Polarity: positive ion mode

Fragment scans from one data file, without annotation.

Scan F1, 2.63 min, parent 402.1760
major (over 20%): 402.1761
minor (up to 5%): 401.1806

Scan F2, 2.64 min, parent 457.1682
major (over 20%): 457.1684

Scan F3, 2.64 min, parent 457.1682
major (over 20%): 457.1684
minor (up to 5%): 54.0612 / 84.1130 / 264.1990 / 295.1158

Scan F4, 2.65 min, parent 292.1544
major (over 20%): 292.1544

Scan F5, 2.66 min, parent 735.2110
major (over 20%): 735.2109

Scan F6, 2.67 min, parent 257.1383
major (over 20%): 257.1383

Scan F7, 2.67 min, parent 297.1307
major (over 20%): 297.1310

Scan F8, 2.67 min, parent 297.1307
major (over 20%): 297.1308
minor (up to 5%): 73.0829 / 190.8783

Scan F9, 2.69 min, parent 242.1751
major (over 20%): 242.1751

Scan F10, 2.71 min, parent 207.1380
major (over 20%): 207.1381

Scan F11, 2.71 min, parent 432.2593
major (over 20%): 432.2593

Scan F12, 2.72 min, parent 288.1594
major (over 20%): 288.1594

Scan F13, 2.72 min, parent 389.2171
major (over 20%): 389.2171

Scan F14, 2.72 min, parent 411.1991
major (over 20%): 411.1991

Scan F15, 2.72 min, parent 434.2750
major (over 20%): 434.2751

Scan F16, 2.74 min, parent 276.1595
major (over 20%): 276.1595

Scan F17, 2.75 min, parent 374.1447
major (over 20%): 374.1447

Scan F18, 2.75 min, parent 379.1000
major (over 20%): 379.1000

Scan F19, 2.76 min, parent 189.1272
major (over 20%): 189.1274
moderate (5 to 20%): 187.1330

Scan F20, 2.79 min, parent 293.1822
major (over 20%): 290.1743
moderate (5 to 20%): 291.1773

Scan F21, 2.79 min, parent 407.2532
major (over 20%): 407.2526

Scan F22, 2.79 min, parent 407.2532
major (over 20%): 118.0863
minor (up to 5%): 290.1736

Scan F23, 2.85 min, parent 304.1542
major (over 20%): 304.1539

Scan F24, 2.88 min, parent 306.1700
major (over 20%): 306.1702

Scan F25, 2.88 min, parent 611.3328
major (over 20%): 611.3328

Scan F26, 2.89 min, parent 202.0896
major (over 20%): 202.0896

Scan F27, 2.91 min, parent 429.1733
major (over 20%): 429.1732

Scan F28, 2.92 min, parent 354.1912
major (over 20%): 354.1911

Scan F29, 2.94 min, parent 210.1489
major (over 20%): 210.1489
minor (up to 5%): 207.1591

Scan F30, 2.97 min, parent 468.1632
major (over 20%): 468.1631

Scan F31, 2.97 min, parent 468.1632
major (over 20%): 468.1633
moderate (5 to 20%): 306.1089
minor (up to 5%): 52.0183 / 389.8554

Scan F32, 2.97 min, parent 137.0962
major (over 20%): 137.0962
minor (up to 5%): 133.1013

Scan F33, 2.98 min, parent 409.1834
major (over 20%): 409.1834

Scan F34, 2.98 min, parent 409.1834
major (over 20%): 409.1834
minor (up to 5%): 73.8136 / 96.8358 / 203.0526 / 251.0080

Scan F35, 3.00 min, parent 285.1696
major (over 20%): 285.1696

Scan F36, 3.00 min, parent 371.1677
major (over 20%): 371.1676

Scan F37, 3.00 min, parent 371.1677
major (over 20%): 371.1675
minor (up to 5%): 59.9578 / 119.8560 / 183.1686

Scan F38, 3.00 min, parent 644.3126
major (over 20%): 644.3126

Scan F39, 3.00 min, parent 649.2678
major (over 20%): 649.2677

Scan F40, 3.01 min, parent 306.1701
major (over 20%): 306.1700

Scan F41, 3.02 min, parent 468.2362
major (over 20%): 468.2358

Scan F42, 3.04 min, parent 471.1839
major (over 20%): 471.1838

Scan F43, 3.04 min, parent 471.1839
major (over 20%): 471.1835
minor (up to 5%): 51.0321 / 117.9436 / 140.1242 / 150.0936 / 182.1868 / 219.9216 / 309.1321 / 318.9109 / 350.1125 / 403.1563 / 451.3117 / 451.3717

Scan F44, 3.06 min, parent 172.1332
major (over 20%): 172.1332

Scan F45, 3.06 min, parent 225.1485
major (over 20%): 225.1485
minor (up to 5%): 221.1535

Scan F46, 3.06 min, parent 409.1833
major (over 20%): 409.1833

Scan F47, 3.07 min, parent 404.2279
major (over 20%): 404.2279

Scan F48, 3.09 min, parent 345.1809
major (over 20%): 345.1810

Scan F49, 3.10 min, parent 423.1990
major (over 20%): 423.1991

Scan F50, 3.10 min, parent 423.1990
major (over 20%): 423.1994
minor (up to 5%): 75.0476 / 118.0864 / 201.0796 / 221.1092

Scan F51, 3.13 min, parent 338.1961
major (over 20%): 338.1961

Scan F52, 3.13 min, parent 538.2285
major (over 20%): 538.2284

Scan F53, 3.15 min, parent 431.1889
major (over 20%): 431.1888
moderate (5 to 20%): 423.1993
minor (up to 5%): 422.2025 / 427.1948

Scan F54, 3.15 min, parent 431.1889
major (over 20%): 431.1889
minor (up to 5%): 60.5037 / 62.7409 / 72.8426 / 74.1401 / 74.7892 / 96.8326 / 96.8379 / 101.5700 / 117.3461 / 269.1346 / 351.5411

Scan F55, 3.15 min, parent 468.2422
major (over 20%): 468.2422

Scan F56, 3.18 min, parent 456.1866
major (over 20%): 456.1866

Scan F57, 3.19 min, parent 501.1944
major (over 20%): 501.1943

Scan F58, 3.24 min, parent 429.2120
major (over 20%): 429.2122

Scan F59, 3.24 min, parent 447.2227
major (over 20%): 447.2227

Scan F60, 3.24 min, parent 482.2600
major (over 20%): 482.2601

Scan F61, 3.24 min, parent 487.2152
major (over 20%): 487.2152

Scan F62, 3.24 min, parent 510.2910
major (over 20%): 510.2909

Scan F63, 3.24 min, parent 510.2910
major (over 20%): 285.1694
moderate (5 to 20%): 126.9132 / 211.1340 / 335.1388 / 510.2918

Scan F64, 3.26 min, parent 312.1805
major (over 20%): 312.1805

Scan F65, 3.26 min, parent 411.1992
major (over 20%): 411.1991

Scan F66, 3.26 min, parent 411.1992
major (over 20%): 411.1994
moderate (5 to 20%): 72.8792
minor (up to 5%): 55.9907 / 72.8757 / 272.1408

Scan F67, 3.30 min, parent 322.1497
major (over 20%): 322.1495

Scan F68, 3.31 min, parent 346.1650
major (over 20%): 346.1650

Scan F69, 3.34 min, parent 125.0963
major (over 20%): 121.1014 / 125.0962

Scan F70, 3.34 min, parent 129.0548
major (over 20%): 129.0548
moderate (5 to 20%): 125.0598

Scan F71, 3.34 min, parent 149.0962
major (over 20%): 149.0961

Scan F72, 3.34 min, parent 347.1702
major (over 20%): 347.1702

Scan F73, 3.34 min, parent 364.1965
major (over 20%): 364.1964

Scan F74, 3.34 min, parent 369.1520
major (over 20%): 369.1518
